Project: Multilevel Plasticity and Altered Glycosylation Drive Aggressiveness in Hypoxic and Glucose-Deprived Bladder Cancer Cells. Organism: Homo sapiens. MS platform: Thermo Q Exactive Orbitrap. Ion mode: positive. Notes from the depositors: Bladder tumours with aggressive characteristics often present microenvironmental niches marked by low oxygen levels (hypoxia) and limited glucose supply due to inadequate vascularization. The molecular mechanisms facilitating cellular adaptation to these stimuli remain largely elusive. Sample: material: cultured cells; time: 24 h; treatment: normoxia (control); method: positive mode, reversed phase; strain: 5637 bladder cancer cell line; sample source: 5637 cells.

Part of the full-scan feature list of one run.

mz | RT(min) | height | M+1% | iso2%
116.0709 | 11.77 | 3.8e4 | - | -
807.5700 | 11.79 | 1.4e5 | - | -
524.4522 | 11.79 | 7.3e4 | - | -
256.1752 | 11.79 | 6.9e4 | - | -
189.1102 | 11.79 | 4.8e4 | - | -
750.5406 | 11.79 | 4.8e4 | - | -
505.4419 | 11.79 | 4.5e4 | - | -
686.1774 | 11.81 | 9.6e4 | 51 | -
177.1023 | 11.83 | 5.1e4 | - | -
121.9663 | 11.83 | 4.8e4 | - | -
795.6057 | 11.83 | 4.7e4 | - | -
150.0434 | 11.86 | 5.9e4 | - | -
149.0599 | 11.86 | 5.5e4 | - | -
133.1014 | 11.86 | 4.5e4 | - | -
593.5311 | 11.86 | 4.4e4 | - | -
137.1325 | 11.86 | 4.1e4 | - | -
533.4542 | 11.88 | 2.2e5 | 28 | -
186.2218 | 11.88 | 5.1e4 | - | -
229.1992 | 11.88 | 4.2e4 | - | -
519.4383 | 11.90 | 1.4e5 | - | -
245.1358 | 11.90 | 6.3e4 | - | -
154.1227 | 11.90 | 5.7e4 | - | -
125.0599 | 11.90 | 4.0e4 | - | -
150.0322 | 11.92 | 4.8e4 | - | -
380.3374 | 11.92 | 4.7e4 | - | -
549.4289 | 11.94 | 5.6e4 | - | -
571.5290 | 11.94 | 5.3e4 | - | -
110.0717 | 11.94 | 4.9e4 | - | -
151.1119 | 11.94 | 4.3e4 | - | -
460.2933 | 11.97 | 6.5e4 | - | -
150.0432 | 11.97 | 5.1e4 | - | -
175.0814 | 11.97 | 5.0e4 | - | -
581.5139 | 11.97 | 4.7e4 | - | -
166.0486 | 11.97 | 4.4e4 | - | -
194.0799 | 11.99 | 8.3e4 | - | -
468.3893 | 11.99 | 7.7e4 | - | -
86.0971 | 11.99 | 7.4e4 | - | -
504.3190 | 11.99 | 4.4e4 | - | -
424.3628 | 12.01 | 8.1e4 | - | -
670.5438 | 12.01 | 4.8e4 | - | -
174.0662 | 12.01 | 4.5e4 | - | -
560.5452 | 12.01 | 4.2e4 | - | -
171.0991 | 12.03 | 5.4e4 | - | -
495.4569 | 12.03 | 5.2e4 | - | -
130.1508 | 12.03 | 5.0e4 | - | -
174.1149 | 12.03 | 4.9e4 | - | -
553.4428 | 12.03 | 4.8e4 | - | -
550.5336 | 12.03 | 4.7e4 | - | -
482.4047 | 12.03 | 4.3e4 | - | -
138.0909 | 12.03 | 4.0e4 | - | -
188.9576 | 12.06 | 9.3e4 | - | -
480.4262 | 12.06 | 7.7e4 | - | -
512.4142 | 12.06 | 6.2e4 | - | -
580.4625 | 12.06 | 5.7e4 | - | -
164.1071 | 12.06 | 5.3e4 | - | -
574.5549 | 12.06 | 5.1e4 | - | -
150.0476 | 12.08 | 6.0e4 | - | -
149.9883 | 12.08 | 5.6e4 | - | -
593.5311 | 12.08 | 5.4e4 | - | -
601.4988 | 12.08 | 5.0e4 | - | -
130.1195 | 12.08 | 4.9e4 | - | -
130.1541 | 12.08 | 4.7e4 | - | -
615.5146 | 12.08 | 4.6e4 | - | -
125.0711 | 12.08 | 4.0e4 | - | -
239.1488 | 12.10 | 2.6e5 | - | -
139.0807 | 12.10 | 1.5e5 | - | -
628.1932 | 12.10 | 1.3e5 | - | -
447.3471 | 12.10 | 6.7e4 | - | -
581.5294 | 12.10 | 6.5e4 | - | -
556.4411 | 12.10 | 5.9e4 | - | -
213.0231 | 12.10 | 5.0e4 | - | -
832.5820 | 12.12 | 2.0e5 | 60 | -
794.6016 | 12.12 | 1.2e5 | 54 | -
84.5086 | 12.12 | 6.3e4 | - | -
634.5565 | 12.12 | 5.6e4 | - | -
185.1145 | 12.12 | 5.1e4 | - | -
214.0156 | 12.12 | 5.0e4 | - | -
282.2215 | 12.12 | 4.8e4 | - | -
497.4912 | 12.12 | 4.8e4 | - | -
291.2528 | 12.15 | 6.6e4 | - | -
130.1677 | 12.15 | 5.4e4 | - | -
174.1410 | 12.15 | 4.4e4 | - | -
758.2195 | 12.17 | 8.8e4 | 73 | -
520.4627 | 12.19 | 6.2e4 | - | -
507.4758 | 12.19 | 5.2e4 | - | -
240.1804 | 12.21 | 5.7e4 | - | -
186.2217 | 12.21 | 5.2e4 | - | -
174.1892 | 12.21 | 4.8e4 | - | -
534.4579 | 12.24 | 6.8e4 | - | -
245.1357 | 12.24 | 6.4e4 | - | -
581.5136 | 12.24 | 5.6e4 | - | -
610.5569 | 12.24 | 5.5e4 | - | -
128.1435 | 12.24 | 4.2e4 | - | -
174.1356 | 12.24 | 4.1e4 | - | -
177.1022 | 12.26 | 5.8e4 | - | -
139.0747 | 12.26 | 5.5e4 | - | -
365.2871 | 12.26 | 5.2e4 | - | -
626.5190 | 12.28 | 6.1e4 | - | -
516.4264 | 12.28 | 6.1e4 | - | -
159.0651 | 12.28 | 5.4e4 | - | -
242.2840 | 12.28 | 5.3e4 | - | -
780.5492 | 12.28 | 5.2e4 | - | -
514.4411 | 12.28 | 4.8e4 | - | -
161.0960 | 12.28 | 4.4e4 | - | -
505.4967 | 12.28 | 4.4e4 | - | -
539.1626 | 12.30 | 1.4e5 | 37 | -
154.1227 | 12.30 | 5.1e4 | - | -
136.0109 | 12.33 | 2.9e5 | - | -
174.0910 | 12.33 | 6.2e4 | - | -
451.4126 | 12.35 | 5.1e4 | - | -
548.5445 | 12.35 | 5.1e4 | - | -
532.5168 | 12.35 | 5.0e4 | - | -
556.5125 | 12.37 | 1.1e5 | - | -
86.0970 | 12.37 | 5.9e4 | - | -
139.0611 | 12.37 | 5.1e4 | - | -
615.5157 | 12.37 | 4.6e4 | - | -
229.1991 | 12.37 | 4.4e4 | - | -
90.0919 | 12.37 | 4.3e4 | - | -
431.3518 | 12.39 | 7.6e4 | - | -
85.0848 | 12.39 | 4.8e4 | - | -
793.5901 | 12.42 | 1.2e5 | - | -
616.5112 | 12.42 | 9.3e4 | - | -
609.5446 | 12.42 | 4.8e4 | - | -
718.5361 | 12.44 | 1.4e5 | - | -
579.5147 | 12.44 | 9.7e4 | - | -
590.4972 | 12.44 | 7.9e4 | - | -
628.5109 | 12.44 | 6.2e4 | - | -
593.5296 | 12.44 | 5.3e4 | - | -
350.3414 | 12.46 | 1.3e5 | - | -
139.9876 | 12.46 | 6.1e4 | - | -
111.0206 | 12.46 | 5.5e4 | - | -
601.4986 | 12.46 | 4.8e4 | - | -
554.4976 | 12.46 | 4.7e4 | - | -
619.5288 | 12.46 | 4.6e4 | - | -
136.0377 | 12.48 | 1.8e5 | - | -
559.5462 | 12.48 | 1.0e5 | - | -
617.4732 | 12.48 | 5.4e4 | - | -
178.1589 | 12.48 | 5.3e4 | - | -
161.0960 | 12.48 | 5.1e4 | - | -
136.0329 | 12.51 | 2.0e5 | - | -
136.0070 | 12.51 | 8.3e4 | - | -
149.0599 | 12.51 | 5.1e4 | - | -
379.3027 | 12.51 | 4.9e4 | - | -
792.5869 | 12.53 | 2.3e5 | - | -
139.0746 | 12.53 | 5.0e4 | - | -
196.1261 | 12.53 | 4.6e4 | - | -
607.4895 | 12.55 | 2.0e5 | - | -
538.5540 | 12.55 | 8.6e4 | - | -
593.5138 | 12.55 | 5.6e4 | - | -
282.2214 | 12.55 | 5.5e4 | - | -
574.5543 | 12.55 | 5.5e4 | - | -
128.0819 | 12.55 | 5.4e4 | - | -
447.3466 | 12.55 | 5.4e4 | - | -
136.0389 | 12.57 | 2.3e5 | - | -
136.0046 | 12.57 | 2.2e5 | - | -
144.1747 | 12.57 | 1.3e5 | - | -
534.4577 | 12.57 | 6.3e4 | - | -
436.3418 | 12.60 | 1.1e5 | - | -
391.0827 | 12.60 | 9.3e4 | - | -
562.5547 | 12.60 | 7.4e4 | - | -
769.5898 | 12.60 | 5.8e4 | - | -
836.6122 | 12.60 | 5.4e4 | - | -
469.4597 | 12.60 | 5.3e4 | - | -
174.1893 | 12.60 | 4.9e4 | - | -
479.4441 | 12.60 | 4.2e4 | - | -
261.1484 | 12.62 | 3.4e5 | - | -
803.5403 | 12.62 | 3.1e5 | 50 | -
464.3731 | 12.62 | 1.9e5 | - | -
798.5848 | 12.62 | 1.8e5 | - | -
397.2919 | 12.62 | 1.7e5 | - | -
114.1110 | 12.62 | 1.1e5 | - | -
134.0602 | 12.62 | 1.0e5 | - | -
147.0917 | 12.62 | 9.9e4 | - | -
490.3883 | 12.62 | 8.1e4 | - | -
571.5285 | 12.62 | 5.6e4 | - | -
589.5366 | 12.62 | 5.2e4 | - | -
154.1227 | 12.62 | 5.1e4 | - | -
281.1652 | 12.62 | 5.0e4 | - | -
637.5351 | 12.62 | 4.7e4 | - | -
90.0919 | 12.62 | 4.7e4 | - | -
475.4127 | 12.62 | 4.5e4 | - | -
588.5250 | 12.64 | 1.4e5 | - | -
156.0515 | 12.64 | 1.2e5 | - | -
635.5194 | 12.64 | 7.4e4 | - | -
242.2840 | 12.64 | 6.0e4 | - | -
481.4596 | 12.64 | 4.9e4 | - | -
135.0134 | 12.64 | 4.7e4 | - | -
174.0671 | 12.64 | 4.6e4 | - | -
446.3778 | 12.64 | 4.4e4 | - | -
631.4884 | 12.64 | 4.2e4 | - | -
425.3043 | 12.66 | 1.2e5 | - | -
127.1119 | 12.66 | 6.0e4 | - | -
84.5088 | 12.66 | 5.8e4 | - | -
512.4753 | 12.66 | 5.7e4 | - | -
150.0433 | 12.66 | 5.4e4 | - | -
581.5137 | 12.66 | 5.1e4 | - | -
571.5443 | 12.68 | 5.5e4 | - | -
139.0612 | 12.68 | 5.4e4 | - | -
493.4597 | 12.68 | 5.2e4 | - | -
524.5182 | 12.68 | 5.1e4 | - | -
482.4048 | 12.68 | 4.5e4 | - | -
622.5066 | 12.68 | 4.4e4 | - | -
151.1118 | 12.68 | 4.4e4 | - | -
388.3418 | 12.71 | 2.6e5 | - | -
259.1902 | 12.71 | 9.4e4 | - | -
130.1538 | 12.71 | 4.1e4 | - | -
520.5169 | 12.73 | 5.8e4 | - | -
451.4127 | 12.73 | 5.6e4 | - | -
520.4623 | 12.73 | 4.9e4 | - | -
185.1144 | 12.73 | 4.8e4 | - | -
619.5305 | 12.73 | 3.9e4 | - | -
538.4682 | 12.75 | 6.7e4 | - | -
148.1120 | 12.75 | 6.1e4 | - | -
89.0603 | 12.75 | 4.9e4 | - | -
175.0814 | 12.75 | 4.6e4 | - | -
497.4906 | 12.75 | 4.6e4 | - | -
123.0808 | 12.75 | 4.1e4 | - | -
719.5401 | 12.77 | 7.2e4 | - | -
240.1804 | 12.77 | 5.3e4 | - | -
420.3317 | 12.77 | 4.4e4 | - | -
174.1355 | 12.80 | 4.8e4 | - | -
125.0711 | 12.80 | 4.7e4 | - | -
108.0448 | 12.82 | 8.0e4 | - | -
283.1749 | 12.82 | 5.2e4 | - | -
760.2179 | 12.82 | 4.8e4 | - | -
505.4966 | 12.82 | 4.4e4 | - | -
564.5695 | 12.84 | 7.1e4 | - | -
560.5469 | 12.84 | 6.2e4 | - | -
554.4992 | 12.84 | 4.8e4 | - | -
549.4286 | 12.86 | 8.1e4 | - | -
617.4732 | 12.86 | 4.6e4 | - | -
171.0991 | 12.89 | 5.1e4 | - | -
401.3413 | 12.91 | 3.6e5 | 34 | -
597.5457 | 12.91 | 8.2e4 | - | -
580.4622 | 12.91 | 5.7e4 | - | -
213.0231 | 12.91 | 4.5e4 | - | -
619.5291 | 12.91 | 4.3e4 | - | -
312.3259 | 12.93 | 1.8e5 | - | -
724.5260 | 12.93 | 8.3e4 | - | -
130.1641 | 12.93 | 5.2e4 | - | -
584.5429 | 12.95 | 2.2e5 | - | -
150.0433 | 12.95 | 5.7e4 | - | -
634.5558 | 12.95 | 4.6e4 | - | -
151.0368 | 12.98 | 5.5e4 | - | -
138.0909 | 12.98 | 4.7e4 | - | -
720.5503 | 13.00 | 5.2e4 | - | -
170.1540 | 13.00 | 4.3e4 | - | -
535.5446 | 13.02 | 1.2e5 | - | -
532.5164 | 13.02 | 5.2e4 | - | -
571.5287 | 13.02 | 4.1e4 | - | -
136.0303 | 13.04 | 2.9e5 | - | -
540.5255 | 13.04 | 1.6e5 | - | -
860.6058 | 13.04 | 1.3e5 | - | -
520.5101 | 13.04 | 1.1e5 | - | -
178.1589 | 13.04 | 5.4e4 | - | -
195.0652 | 13.04 | 4.2e4 | - | -
206.0997 | 13.07 | 6.3e4 | - | -
605.5316 | 13.07 | 5.3e4 | - | -
628.5121 | 13.07 | 5.0e4 | - | -
461.3972 | 13.07 | 4.1e4 | - | -
135.0135 | 13.07 | 4.0e4 | - | -
548.5447 | 13.09 | 4.9e4 | - | -
498.4099 | 13.09 | 3.7e4 | - | -
242.2840 | 13.11 | 5.1e4 | - | -
620.5420 | 13.16 | 1.2e5 | - | -
463.4130 | 13.16 | 5.3e4 | - | -
904.5879 | 13.16 | 4.9e4 | - | -
615.5155 | 13.16 | 4.1e4 | - | -
625.5360 | 13.18 | 6.4e4 | - | -
204.1019 | 13.18 | 5.8e4 | - | -
213.0231 | 13.18 | 4.5e4 | - | -
130.1540 | 13.20 | 4.3e4 | - | -
637.5356 | 13.20 | 4.3e4 | - | -
121.9663 | 13.22 | 5.5e4 | - | -
507.4759 | 13.22 | 4.2e4 | - | -
344.2276 | 13.22 | 4.1e4 | - | -
622.5562 | 13.25 | 4.2e4 | - | -
612.5222 | 13.27 | 5.1e4 | - | -
161.0960 | 13.27 | 4.9e4 | - | -
84.5089 | 13.29 | 6.0e4 | - | -
481.4596 | 13.29 | 5.6e4 | - | -
133.1014 | 13.29 | 5.4e4 | - | -
514.4413 | 13.29 | 5.2e4 | - | -
127.0616 | 13.29 | 5.1e4 | - | -
151.1118 | 13.29 | 5.0e4 | - | -
553.4426 | 13.29 | 4.5e4 | - | -
282.2214 | 13.29 | 4.4e4 | - | -
554.4986 | 13.29 | 4.3e4 | - | -
86.0970 | 13.31 | 6.9e4 | - | -
199.1694 | 13.31 | 4.3e4 | - | -
256.2632 | 13.34 | 1.0e5 | - | -
463.4128 | 13.34 | 4.9e4 | - | -
121.0511 | 13.36 | 2.9e5 | - | -
120.1021 | 13.36 | 2.5e5 | - | -
538.1444 | 13.36 | 1.8e5 | - | -
611.5205 | 13.36 | 1.4e5 | - | -
521.1176 | 13.36 | 1.0e5 | - | -
601.5372 | 13.36 | 6.4e4 | - | -
154.1226 | 13.36 | 4.6e4 | - | -
818.6029 | 13.36 | 4.4e4 | - | -
760.2188 | 13.36 | 4.3e4 | - | -
116.0708 | 13.36 | 4.0e4 | - | -
137.0674 | 13.36 | 3.7e4 | - | -
833.2381 | 13.38 | 9.5e4 | - | -
552.5699 | 13.38 | 7.6e4 | - | -
484.3937 | 13.38 | 5.0e4 | - | -
517.4424 | 13.38 | 4.4e4 | - | -
171.0991 | 13.38 | 4.2e4 | - | -
627.5325 | 13.40 | 5.0e4 | - | -
647.5187 | 13.40 | 4.3e4 | - | -
112.0509 | 13.43 | 8.5e4 | - | -
139.9876 | 13.43 | 4.9e4 | - | -
471.4752 | 13.43 | 4.6e4 | - | -
909.2343 | 13.43 | 4.2e4 | - | -
505.4419 | 13.45 | 4.3e4 | - | -
136.0047 | 13.47 | 2.8e5 | - | -
812.6092 | 13.47 | 5.3e4 | - | -
185.1144 | 13.47 | 5.3e4 | - | -
520.4625 | 13.47 | 5.3e4 | - | -
750.5403 | 13.49 | 9.2e4 | - | -
190.9572 | 13.49 | 8.9e4 | - | -
602.4969 | 13.49 | 6.6e4 | - | -
603.5154 | 13.49 | 6.4e4 | - | -
495.4570 | 13.49 | 5.9e4 | - | -
565.4425 | 13.49 | 5.8e4 | - | -
159.1572 | 13.49 | 5.8e4 | - | -
560.5467 | 13.49 | 5.5e4 | - | -
130.1641 | 13.49 | 5.4e4 | - | -
164.1264 | 13.49 | 4.4e4 | - | -
143.1064 | 13.49 | 4.2e4 | - | -
587.5215 | 13.52 | 3.2e5 | - | -
609.5050 | 13.52 | 2.0e5 | - | -
600.5241 | 13.52 | 1.4e5 | - | -
550.5544 | 13.52 | 9.4e4 | - | -
178.1589 | 13.52 | 5.9e4 | - | -
170.1539 | 13.52 | 5.2e4 | - | -
818.6030 | 13.52 | 5.0e4 | - | -
836.6130 | 13.52 | 4.6e4 | - | -
128.1435 | 13.52 | 4.2e4 | - | -
757.5547 | 13.52 | 4.1e4 | - | -
745.5917 | 13.54 | 3.9e4 | - | -
689.4964 | 13.56 | 1.4e5 | 40 | -
214.1260 | 13.56 | 6.0e4 | - | -
440.4247 | 13.56 | 4.9e4 | - | -
479.4442 | 13.56 | 4.3e4 | - | -
136.0377 | 13.58 | 2.8e5 | - | -
136.0320 | 13.58 | 2.0e5 | - | -
613.1805 | 13.58 | 1.0e5 | - | -
689.5572 | 13.58 | 8.6e4 | - | -
607.5291 | 13.58 | 8.4e4 | - | -
174.0912 | 13.58 | 5.5e4 | - | -
89.0603 | 13.58 | 5.3e4 | - | -
137.1324 | 13.58 | 4.6e4 | - | -
242.2840 | 13.58 | 4.5e4 | - | -
261.1306 | 13.58 | 4.2e4 | - | -
766.5347 | 13.61 | 7.3e4 | - | -
344.2276 | 13.61 | 4.7e4 | - | -
171.0992 | 13.61 | 4.3e4 | - | -
910.2343 | 13.61 | 4.1e4 | - | -
744.5514 | 13.63 | 1.7e5 | 46 | -
447.3467 | 13.63 | 5.5e4 | - | -
622.5563 | 13.63 | 4.7e4 | - | -
612.1808 | 13.65 | 2.5e5 | - | -
904.5879 | 13.65 | 5.5e4 | - | -
634.5559 | 13.65 | 4.9e4 | - | -
610.5574 | 13.67 | 5.6e4 | - | -
129.1104 | 13.67 | 4.1e4 | - | -
149.9883 | 13.70 | 6.0e4 | - | -
538.1623 | 13.70 | 4.8e4 | - | -
574.5543 | 13.70 | 4.6e4 | - | -
136.9819 | 13.70 | 4.2e4 | - | -
589.5371 | 13.72 | 6.4e4 | - | -
149.0599 | 13.72 | 5.4e4 | - | -
90.0919 | 13.72 | 4.9e4 | - | -
150.0429 | 13.74 | 5.9e4 | - | -
302.1443 | 13.74 | 4.6e4 | - | -
133.1014 | 13.76 | 5.3e4 | - | -
174.1891 | 13.76 | 4.9e4 | - | -
618.5265 | 13.79 | 1.5e5 | - | -
791.5749 | 13.79 | 8.7e4 | - | -
615.4559 | 13.79 | 6.8e4 | - | -
549.4285 | 13.79 | 6.1e4 | - | -
512.4760 | 13.79 | 5.3e4 | - | -
128.0818 | 13.79 | 4.7e4 | - | -
593.5305 | 13.79 | 4.4e4 | - | -
130.1541 | 13.79 | 4.3e4 | - | -
783.5697 | 13.81 | 3.1e5 | - | -
136.0051 | 13.81 | 2.7e5 | - | -
552.5260 | 13.81 | 2.0e5 | 26 | -
601.5373 | 13.81 | 7.1e4 | - | -
613.5356 | 13.81 | 6.7e4 | - | -
534.5024 | 13.81 | 5.2e4 | - | -
493.4596 | 13.81 | 4.5e4 | - | -
593.4411 | 13.83 | 8.5e4 | - | -
637.5353 | 13.83 | 5.3e4 | - | -
484.3940 | 13.83 | 4.4e4 | - | -
419.3152 | 13.85 | 2.0e5 | - | -
601.4978 | 13.85 | 5.4e4 | - | -
186.2217 | 13.85 | 5.1e4 | - | -
150.0309 | 13.85 | 5.0e4 | - | -
